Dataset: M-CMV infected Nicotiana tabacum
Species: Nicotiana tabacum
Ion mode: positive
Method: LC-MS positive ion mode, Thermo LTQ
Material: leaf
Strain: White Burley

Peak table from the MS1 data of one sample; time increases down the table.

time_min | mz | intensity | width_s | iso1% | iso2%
0.02 | 156.9 | 8.2e4 | 2 | - | -
0.02 | 179.0 | 6.4e4 | 2 | - | -
0.02 | 282.0 | 5.2e4 | 2 | - | -
0.02 | 296.8 | 3.9e4 | 2 | - | -
0.02 | 281.1 | 3.7e4 | 2 | - | -
0.02 | 159.9 | 3.7e4 | 2 | - | -
0.02 | 283.9 | 1.9e4 | 3 | - | -
0.22 | 295.0 | 1.6e4 | 6 | - | -
0.52 | 515.1 | 2.2e4 | 5 | - | -
0.52 | 400.9 | 2.2e4 | 2 | - | -
0.52 | 415.4 | 2.0e4 | 2 | - | -
0.52 | 688.4 | 1.9e4 | 1 | - | -
0.52 | 361.1 | 1.9e4 | 2 | - | -
0.52 | 613.1 | 1.8e4 | 3 | - | -
0.52 | 687.1 | 1.7e4 | 3 | - | -
0.52 | 500.6 | 1.6e4 | 3 | - | -
0.52 | 411.1 | 1.6e4 | 2 | - | -
0.52 | 538.2 | 1.6e4 | 2 | - | -
0.52 | 709.0 | 1.5e4 | 3 | - | -
0.52 | 265.9 | 1.4e4 | 5 | - | -
0.53 | 212.0 | 5.7e4 | 2 | - | -
0.53 | 671.6 | 4.3e4 | 2 | - | -
0.53 | 834.5 | 4.2e4 | 2 | - | -
0.53 | 512.9 | 4.2e4 | 4 | - | -
0.53 | 277.9 | 4.1e4 | 6 | - | -
0.53 | 504.1 | 3.6e4 | 6 | - | -
0.53 | 255.0 | 3.1e4 | 5 | - | -
0.53 | 505.2 | 3.0e4 | 5 | 43 | -
0.53 | 685.0 | 2.8e4 | 2 | - | -
0.53 | 625.8 | 2.7e4 | 2 | - | -
0.53 | 428.2 | 2.6e4 | 2 | - | -
0.53 | 728.3 | 2.5e4 | 7 | - | -
0.53 | 437.7 | 2.5e4 | 5 | - | -
0.53 | 730.9 | 2.4e4 | 5 | - | -
0.53 | 463.0 | 2.3e4 | 5 | - | -
0.53 | 869.9 | 2.0e4 | 4 | - | -
0.53 | 646.9 | 2.0e4 | 1 | - | -
0.53 | 799.3 | 2.0e4 | 3 | - | -
0.53 | 495.3 | 2.0e4 | 2 | - | -
0.53 | 497.4 | 1.8e4 | 6 | - | -
